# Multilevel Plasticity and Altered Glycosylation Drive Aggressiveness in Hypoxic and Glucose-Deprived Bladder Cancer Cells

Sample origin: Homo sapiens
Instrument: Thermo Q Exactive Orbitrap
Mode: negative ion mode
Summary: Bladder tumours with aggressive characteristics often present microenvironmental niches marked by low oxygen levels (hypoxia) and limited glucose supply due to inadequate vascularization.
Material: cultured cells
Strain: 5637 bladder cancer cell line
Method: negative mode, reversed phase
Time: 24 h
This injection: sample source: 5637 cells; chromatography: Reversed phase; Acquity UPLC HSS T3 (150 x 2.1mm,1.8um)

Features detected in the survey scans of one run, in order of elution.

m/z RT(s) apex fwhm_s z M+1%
95.975 861 1.3e5 105 - -
157.023 861 4.2e4 25 - -
124.034 861 4.2e4 15 - -
112.978 863 6.8e4 36 - -
146.955 863 6.0e4 36 - -
268.006 867 7.6e4 152 - -
158.987 867 6.9e4 21 - -
118.022 867 6.6e4 29 - -
144.987 867 5.3e4 17 - -
136.991 867 5.1e4 39 - -
101.980 867 4.9e4 12 - -
285.009 867 4.5e4 24 - -
311.297 868 3.4e5 11 1 20
112.991 869 7.3e4 33 - -
353.344 869 6.2e4 13 - -
186.914 869 5.6e4 55 - -
269.213 869 4.2e4 9 - -
337.312 873 4.6e5 12 1 25
128.996 873 2.1e5 60 - -
239.060 873 2.0e5 253 - -
116.933 873 1.8e5 20 - -
313.080 873 8.4e4 180 - -
346.873 873 6.2e4 127 - -
131.071 873 4.8e4 64 - -
348.870 873 4.3e4 20 - -
146.057 873 4.3e4 13 - -
137.035 873 4.1e4 16 - -
112.991 875 9.7e4 25 - -
802.564 876 3.1e5 188 - -
490.712 876 5.3e4 13 - -
103.039 876 5.0e4 81 - -
889.581 876 4.8e4 19 - -
740.502 877 9.8e4 81 1 50
223.029 877 7.5e4 149 - -
103.003 877 6.4e4 203 - -
182.980 877 5.4e4 68 - -
337.907 877 4.7e4 29 - -
183.002 879 7.3e4 39 - -
832.609 879 6.5e4 138 - -
406.950 879 4.2e4 17 - -
701.515 880 3.3e5 224 - -
134.903 880 9.9e4 31 - -
118.022 880 8.5e4 21 - -
477.704 880 8.2e4 76 - -
135.953 880 7.9e4 37 - -
821.529 880 5.2e4 13 - -
433.347 880 5.0e4 55 - -
180.016 880 4.8e4 13 - -
864.573 880 4.7e4 24 - -
118.011 881 5.6e4 25 - -
237.840 881 4.7e4 15 - -
143.927 881 4.3e4 24 - -
116.934 883 1.9e5 19 - -
182.985 883 8.3e4 13 - -
248.968 883 7.3e4 12 - -
360.971 883 4.8e4 65 - -
803.567 884 1.6e5 146 - -
182.974 884 8.8e4 47 - -
202.009 884 4.8e4 67 - -
790.538 884 4.4e4 32 - -
702.519 885 1.3e5 222 - -
768.524 885 1.2e5 88 - -
187.097 885 5.7e4 76 - -
142.016 885 5.5e4 5 - -
170.010 885 4.7e4 11 - -
220.962 885 4.6e4 21 - -
116.923 885 4.4e4 8 - -
829.582 887 8.0e4 135 - -
845.571 887 6.7e4 124 - -
135.935 887 6.0e4 49 - -
750.532 888 4.3e5 86 1 40
146.000 888 2.0e5 27 - -
134.885 888 1.1e5 20 - -
112.978 888 1.0e5 24 - -
144.981 888 9.6e4 21 - -
146.955 888 9.4e4 20 - -
118.008 888 9.0e4 21 - -
141.913 888 7.6e4 49 - -
115.913 888 6.5e4 25 - -
269.249 888 5.7e4 44 - -
248.951 888 5.4e4 11 - -
125.920 888 5.1e4 17 - -
729.539 888 4.7e4 64 - -
269.213 888 4.4e4 12 - -
146.975 889 8.4e4 31 - -
141.932 889 7.5e4 36 - -
146.005 889 7.2e4 39 - -
115.927 889 7.1e4 33 - -
377.274 889 6.3e4 60 - -
117.055 889 4.9e4 99 - -
307.156 889 4.8e4 76 - -
862.558 889 4.5e4 20 - -
248.081 889 4.3e4 8 - -
146.022 891 1.4e5 8 - -
183.004 891 7.8e4 15 - -
127.000 891 5.5e4 91 - -
185.118 892 4.7e4 25 - -
124.034 892 4.5e4 9 - -
722.501 893 6.3e4 27 - -
767.522 895 2.4e5 91 - -
728.535 895 1.7e5 224 - -
878.595 895 6.0e4 51 - -
906.620 896 1.1e5 11 1 59
923.610 896 7.6e4 9 - -
896.590 896 6.9e4 9 - -
381.375 897 5.6e4 27 - -
269.812 899 5.9e4 52 - -
146.004 900 6.1e4 32 - -
337.907 900 5.4e4 15 - -
281.817 900 5.1e4 65 - -
237.840 900 4.9e4 11 - -
356.977 901 5.4e4 67 - -
854.593 901 4.6e4 24 - -
374.987 901 4.5e4 20 - -
463.312 903 5.1e4 37 - -
110.007 903 4.2e4 8 - -
256.237 904 8.1e4 152 - -
145.086 904 6.3e4 140 - -
169.087 904 5.5e4 65 - -
208.098 904 5.4e4 131 - -
269.213 904 4.8e4 8 - -
92.024 904 4.4e4 12 - -
157.024 904 4.3e4 59 - -
116.933 905 1.9e5 7 - -
145.999 907 9.6e4 24 - -
135.044 907 6.4e4 44 - -
175.025 907 4.4e4 31 - -
748.526 908 1.8e5 187 - -
166.051 908 5.1e4 21 - -
777.551 909 4.3e5 85 - -
766.517 909 1.8e5 84 - -
585.487 909 8.8e4 19 - -
910.557 909 8.3e4 61 - -
817.506 909 5.7e4 37 - -
182.985 911 8.6e4 29 - -
112.978 911 5.5e4 8 - -
183.004 911 4.8e4 9 - -
144.982 911 4.7e4 7 - -
84.008 912 1.1e5 116 - -
134.885 912 7.4e4 9 - -
146.955 912 7.0e4 9 - -
118.008 912 5.0e4 5 - -
146.021 913 8.6e4 7 - -
279.234 913 6.8e4 150 - -
134.899 913 5.5e4 24 - -
144.900 913 5.2e4 33 - -
112.992 913 5.2e4 5 - -
856.510 913 5.1e4 43 - -
113.024 913 4.6e4 51 - -
174.002 915 7.6e4 63 - -
128.035 915 4.7e4 23 - -
779.561 915 4.5e4 35 - -
351.186 915 4.2e4 17 - -
200.033 915 4.1e4 39 - -
156.005 916 2.1e5 332 - -
165.019 916 9.4e4 79 - -
112.014 916 7.5e4 195 - -
146.971 916 6.6e4 49 - -
148.026 916 5.3e4 31 - -
522.324 916 5.1e4 11 - -
206.989 916 4.7e4 20 - -
110.975 916 4.7e4 12 - -
887.568 917 2.9e5 88 1 42
909.554 917 1.7e5 56 - -
860.541 917 1.5e5 113 1 85
833.522 917 1.4e5 29 1 48
855.507 917 1.2e5 47 - -
722.515 917 8.9e4 35 - -
775.554 917 8.8e4 37 - -
134.899 917 7.1e4 13 - -
146.971 917 6.8e4 19 - -
911.566 917 6.6e4 40 - -
771.521 917 6.5e4 87 - -
323.221 917 6.4e4 16 - -
368.243 917 6.2e4 17 - -
772.528 917 6.2e4 88 - -
821.531 917 5.6e4 17 - -
145.050 917 5.2e4 73 - -
864.573 917 4.6e4 25 - -
847.538 917 4.6e4 17 - -
459.329 917 4.3e4 13 - -
119.946 919 2.7e5 35 - -
185.033 919 8.8e4 158 - -
542.436 919 7.3e4 5 - -
467.315 919 4.6e4 12 - -
101.933 919 4.4e4 27 - -
347.991 919 4.3e4 16 - -
569.456 920 2.7e5 8 1 33
116.933 920 1.6e5 15 - -
127.025 920 1.5e5 45 - -
160.935 920 1.4e5 28 - -
161.058 920 6.6e4 153 - -
168.981 920 6.2e4 96 - -
136.026 921 5.3e5 277 - -
169.834 921 5.2e5 20 - -
171.831 921 2.7e5 19 - -
127.947 921 7.5e4 251 - -
194.906 921 7.4e4 32 - -
291.928 921 6.3e4 55 - -
152.986 921 5.4e4 17 - -
107.919 921 5.3e4 47 - -
194.856 921 5.3e4 12 - -
351.253 921 5.2e4 12 - -
188.021 921 5.0e4 9 - -
117.924 921 4.3e4 23 - -
166.051 921 4.3e4 7 - -
167.836 923 4.8e5 19 - -
211.049 923 2.4e5 229 - -
113.925 923 2.1e5 128 - -
153.868 923 1.1e5 19 - -
146.959 923 8.2e4 27 - -
134.888 923 7.9e4 25 - -
173.829 923 7.3e4 28 - -
196.853 923 5.8e4 16 - -
344.958 923 5.2e4 132 - -
137.966 923 4.8e4 33 - -
173.082 923 4.3e4 32 - -
160.868 924 1.9e5 117 - -
128.996 924 1.5e5 9 - -
121.943 924 8.9e4 33 - -
155.865 924 7.1e4 23 - -
223.865 924 6.3e4 107 - -
162.866 924 6.1e4 125 - -
152.010 924 5.1e4 150 - -
862.558 924 5.1e4 28 - -
154.965 924 4.6e4 25 - -
881.522 925 1.3e5 23 1 53
773.539 925 1.1e5 171 - -
127.926 925 9.3e4 72 - -
807.506 925 8.9e4 47 - -
248.081 925 6.0e4 33 - -
835.536 925 5.7e4 60 - -
889.579 925 4.9e4 35 - -
370.994 925 4.8e4 64 - -
209.969 925 4.2e4 17 - -
601.518 927 8.9e4 11 - -
749.519 927 8.3e4 51 - -
195.811 927 8.3e4 23 - -
867.548 927 6.9e4 33 - -
137.024 927 5.5e4 43 - -
264.969 928 2.1e5 169 - -
197.808 928 1.1e5 12 - -
296.983 928 7.0e4 7 - -
185.118 928 4.3e4 11 - -
97.011 931 4.6e5 6 - -
236.044 931 4.2e5 5 - -
392.935 931 2.9e5 9 - -
134.047 931 2.8e5 7 - -
246.849 932 6.0e5 7 - -
91.938 932 5.7e5 5 - -
130.965 932 5.6e5 5 - -
159.869 932 5.5e5 6 - -
138.019 932 5.5e5 28 - -
278.821 932 5.5e5 5 - -
246.805 932 4.8e5 5 - -
190.934 932 4.4e5 5 - -
244.948 932 4.3e5 5 - -
116.985 932 4.1e5 5 - -
161.948 932 3.9e5 5 - -
222.900 932 3.7e5 6 - -
244.807 932 3.7e5 4 - -
201.850 932 3.2e5 6 - -
199.850 932 3.2e5 5 - -
135.912 932 3.1e5 5 - -
223.799 932 2.8e5 127 - -
384.876 932 2.6e5 4 - -
182.946 932 2.3e5 6 - -
747.569 932 2.2e5 9 - -
221.801 932 1.9e5 110 - -
225.796 932 1.8e5 18 - -
166.051 932 1.5e5 7 - -
187.839 933 5.2e5 5 - -
179.903 933 5.0e5 14 - -
176.843 933 4.9e5 11 - -
601.797 933 4.7e5 4 - -
532.811 933 4.4e5 4 - -
180.923 933 4.2e5 5 - -
470.841 933 4.0e5 6 - -
539.826 933 3.7e5 6 - -
464.824 933 3.6e5 5 - -
305.873 933 3.5e5 7 - -
263.878 933 3.5e5 7 - -
276.898 933 3.4e5 7 - -
648.792 933 3.2e5 4 - -
278.912 933 3.2e5 7 - -
101.060 933 3.2e5 10 - -
324.881 933 3.2e5 6 - -
505.815 933 3.1e5 5 - -
620.797 933 3.0e5 4 - -
670.782 933 2.4e5 7 - -
152.035 933 2.4e5 12 - -
422.852 933 2.1e5 9 - -
194.924 933 2.0e5 5 - -
185.154 933 1.6e5 28 - -
422.886 933 1.5e5 6 - -
292.892 934 5.9e5 7 - -
156.929 934 5.7e5 6 - -
144.903 934 5.1e5 5 - -
102.901 934 5.0e5 7 - -
375.856 934 4.4e5 7 - -
208.948 934 4.1e5 6 - -
142.896 934 3.5e5 7 - -
264.874 934 2.8e5 10 - -
370.870 934 2.7e5 22 - -
256.921 934 2.7e5 7 - -
324.909 934 2.5e5 7 - -
144.894 934 2.0e5 5 - -
496.856 934 2.0e5 5 - -
191.923 934 1.9e5 11 - -
444.841 934 1.9e5 7 - -
100.953 934 1.9e5 14 - -
227.202 934 1.5e5 40 - -
80.974 934 1.4e5 24 - -
241.218 934 1.3e5 13 - -
360.971 934 1.2e5 10 - -
255.234 935 5.5e5 199 - -
540.823 935 3.7e5 7 - -
110.983 935 3.5e5 5 - -
204.957 935 3.3e5 5 - -
129.091 935 2.8e5 10 - -
204.944 935 2.8e5 9 - -
178.840 935 2.2e5 10 - -
460.840 935 2.1e5 6 - -
137.035 935 1.9e5 16 - -
476.778 935 1.9e5 7 - -
574.799 935 1.8e5 6 - -
205.160 935 1.8e5 12 - -
358.974 935 1.6e5 36 - -
460.805 937 4.0e5 7 - -
386.843 937 2.9e5 20 - -
222.864 937 2.9e5 9 - -
376.852 937 2.7e5 11 - -
438.857 937 2.2e5 11 - -
376.886 937 1.7e5 10 - -
316.871 937 1.5e5 23 - -
176.858 937 1.3e5 10 - -
254.942 938 4.7e5 8 - -
519.329 938 3.9e5 5 - -
184.950 938 3.5e5 9 - -
306.938 938 2.9e5 18 - -
252.904 938 2.9e5 18 - -
340.837 938 2.8e5 20 - -
152.971 938 2.1e5 6 - -
291.912 938 2.0e5 10 - -
218.982 938 1.8e5 11 - -
226.946 938 1.6e5 14 - -
438.824 938 1.2e5 11 - -
208.961 938 1.2e5 17 - -
229.959 939 5.5e5 17 - -
212.958 939 4.5e5 17 - -
138.859 939 4.2e5 10 - -
184.963 939 3.8e5 14 - -
137.917 939 3.1e5 11 - -
297.839 939 3.1e5 14 - -
308.942 939 3.0e5 9 - -
308.899 939 3.0e5 13 - -
346.939 939 2.8e5 6 - -
358.889 939 2.7e5 9 - -
396.873 939 1.8e5 11 - -
252.830 939 1.7e5 24 - -
139.915 939 1.7e5 8 - -
236.942 939 1.7e5 11 - -
488.847 939 1.6e5 6 - -
159.946 939 1.4e5 15 - -
157.011 939 1.2e5 9 - -
359.899 939 1.2e5 10 - -
320.934 941 5.9e5 10 - -
118.008 941 5.9e5 13 - -
218.971 941 5.5e5 15 - -
340.921 941 5.4e5 11 - -
190.975 941 4.5e5 9 - -
278.950 941 4.2e5 9 - -
386.883 941 3.8e5 14 - -
162.983 941 3.6e5 27 - -
136.871 941 3.6e5 15 - -
232.764 941 3.6e5 6 - -
270.942 941 3.2e5 9 - -
420.860 941 2.7e5 9 - -
234.762 941 2.5e5 8 - -
290.901 941 2.5e5 9 - -
230.767 941 2.3e5 6 - -
448.855 941 2.2e5 13 - -
380.914 941 2.2e5 8 - -
378.876 941 2.1e5 10 - -
298.937 941 2.0e5 10 - -
281.011 941 2.0e5 19 - -
317.899 941 1.9e5 9 - -
226.998 941 1.8e5 24 - -
165.041 941 1.8e5 189 - -
346.891 941 1.7e5 8 - -
508.834 941 1.7e5 6 - -
180.862 941 1.5e5 13 - -
370.911 941 1.4e5 5 - -
248.888 941 1.4e5 8 - -
312.926 941 1.3e5 8 - -
348.916 941 1.3e5 10 - -
300.903 941 1.3e5 8 - -
90.997 941 1.3e5 18 - -
288.928 941 1.3e5 11 - -
342.916 941 1.3e5 5 - -
